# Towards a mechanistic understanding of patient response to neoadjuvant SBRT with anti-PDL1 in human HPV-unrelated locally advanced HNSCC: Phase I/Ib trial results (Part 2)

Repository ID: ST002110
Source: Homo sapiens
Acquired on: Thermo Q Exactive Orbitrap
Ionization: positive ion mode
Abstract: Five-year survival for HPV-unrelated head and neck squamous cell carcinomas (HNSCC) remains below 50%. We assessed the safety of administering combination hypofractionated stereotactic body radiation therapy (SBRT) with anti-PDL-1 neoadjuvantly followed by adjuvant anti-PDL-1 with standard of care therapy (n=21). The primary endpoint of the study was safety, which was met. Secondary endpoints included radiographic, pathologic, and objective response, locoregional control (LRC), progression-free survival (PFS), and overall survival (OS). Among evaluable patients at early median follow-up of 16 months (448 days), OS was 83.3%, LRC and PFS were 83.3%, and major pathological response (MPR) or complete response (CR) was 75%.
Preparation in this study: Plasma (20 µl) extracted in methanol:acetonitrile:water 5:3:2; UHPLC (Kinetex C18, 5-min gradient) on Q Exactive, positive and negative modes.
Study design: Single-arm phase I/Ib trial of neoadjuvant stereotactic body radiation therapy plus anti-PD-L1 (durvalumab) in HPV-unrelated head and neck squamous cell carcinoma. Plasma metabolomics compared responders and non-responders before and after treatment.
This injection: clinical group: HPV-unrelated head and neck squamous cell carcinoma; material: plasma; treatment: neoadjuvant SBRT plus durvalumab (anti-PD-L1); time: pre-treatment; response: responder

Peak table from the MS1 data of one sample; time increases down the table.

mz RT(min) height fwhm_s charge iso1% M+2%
99.959 0.79 4.4e4 5 - - -
527.002 0.79 4.0e4 2 - - -
218.138 0.79 3.9e4 1 - - -
231.993 0.79 3.7e4 4 - - -
110.522 0.79 3.4e4 5 - - -
643.034 0.80 3.2e5 4 - - -
463.960 0.80 2.1e5 5 - - -
462.962 0.80 1.8e5 5 - - -
272.007 0.80 1.5e5 7 - - -
157.021 0.80 1.4e5 5 - - -
654.988 0.80 1.2e5 2 - - -
655.988 0.80 1.1e5 7 1 38 -
166.026 0.80 1.1e5 9 - - -
281.008 0.80 7.2e4 16 - - -
329.006 0.80 7.2e4 12 - - -
183.010 0.80 6.3e4 9 - - -
168.982 0.80 6.0e4 9 - - -
637.016 0.80 5.9e4 4 - - -
673.962 0.80 5.1e4 2 - - -
642.987 0.80 5.1e4 7 - - -
190.979 0.80 4.6e4 3 - - -
677.969 0.80 4.4e4 2 - - -
132.048 0.80 4.4e4 18 - - -
676.971 0.80 4.3e4 1 - - -
89.079 0.80 4.1e4 3 - - -
857.040 0.80 4.1e4 3 - - -
189.039 0.80 4.0e4 3 - - -
334.965 0.80 3.8e4 4 - - -
645.817 0.80 3.4e4 3 - - -
127.086 0.80 3.1e4 6 - - -
687.862 0.80 3.0e4 2 - - -
331.006 0.80 2.5e5 13 - - -
332.004 0.80 2.1e5 11 - - -
450.959 0.80 1.9e5 5 - - -
495.930 0.80 1.4e5 6 - - -
169.006 0.80 1.4e5 6 - - -
181.014 0.80 1.3e5 7 - - -
460.961 0.80 1.1e5 5 - - -
172.004 0.80 1.1e5 6 - - -
464.954 0.80 1.0e5 10 - - -
333.001 0.80 8.8e4 14 - - -
130.977 0.80 6.7e4 7 - - -
183.020 0.80 6.6e4 5 - - -
256.030 0.80 6.6e4 6 - - -
455.959 0.80 6.3e4 5 - - -
264.964 0.80 5.7e4 5 - - -
282.930 0.80 4.9e4 6 - - -
196.016 0.80 4.2e4 5 - - -
318.013 0.80 4.1e4 6 - - -
444.988 0.80 3.9e4 3 - - -
150.996 0.80 3.8e4 2 - - -
153.993 0.80 3.6e4 10 - - -
408.032 0.80 3.3e4 4 - - -
94.546 0.80 2.7e4 5 - - -
117.102 0.81 2.8e5 5 - - -
127.979 0.81 1.1e5 7 - - -
129.102 0.81 5.8e4 4 - - -
162.034 0.81 4.2e4 3 - - -
155.003 0.81 4.1e4 4 - - -
124.956 0.81 3.9e4 6 - - -
171.034 0.81 3.6e4 4 - - -
113.071 0.81 1.2e5 50 - - -
106.086 0.81 1.2e5 3 - - -
115.086 0.81 9.3e4 19 - - -
89.071 0.81 8.5e4 8 - - -
132.957 0.81 4.9e4 8 - - -
111.092 0.81 4.0e4 4 - - -
167.017 0.81 3.8e4 3 - - -
152.995 0.81 3.5e4 7 - - -
134.039 0.82 1.6e5 5 - - -
301.003 0.82 1.1e5 9 - - -
689.844 0.82 9.7e4 7 - - -
90.091 0.82 5.9e4 6 - - -
183.029 0.82 5.3e4 3 - - -
140.082 0.82 5.2e4 40 - - -
211.008 0.82 4.2e4 4 - - -
145.097 0.82 4.2e4 6 - - -
226.012 0.82 4.1e4 4 - - -
143.959 0.82 3.4e4 3 - - -
173.029 0.82 2.7e4 2 - - -
140.996 0.83 1.5e5 61 - - -
315.079 0.83 1.4e5 6 - - -
181.033 0.83 7.2e4 4 - - -
72.044 0.83 5.7e4 11 - - -
169.977 0.83 5.2e4 4 - - -
283.919 0.83 4.9e4 7 - - -
146.117 0.83 4.8e4 3 - - -
119.081 0.83 4.2e4 5 - - -
227.009 0.83 4.0e4 6 - - -
143.997 0.83 3.6e4 2 - - -
125.972 0.83 3.5e4 4 - - -
295.974 0.83 3.1e4 2 - - -
199.008 0.83 3.1e4 3 - - -
233.982 0.83 2.9e4 5 - - -
180.034 0.83 7.7e4 4 - - -
342.029 0.83 7.4e4 5 - - -
166.018 0.83 5.3e4 12 - - -
171.006 0.83 4.5e4 6 - - -
490.975 0.83 4.4e4 4 - - -
170.010 0.83 4.3e4 3 - - -
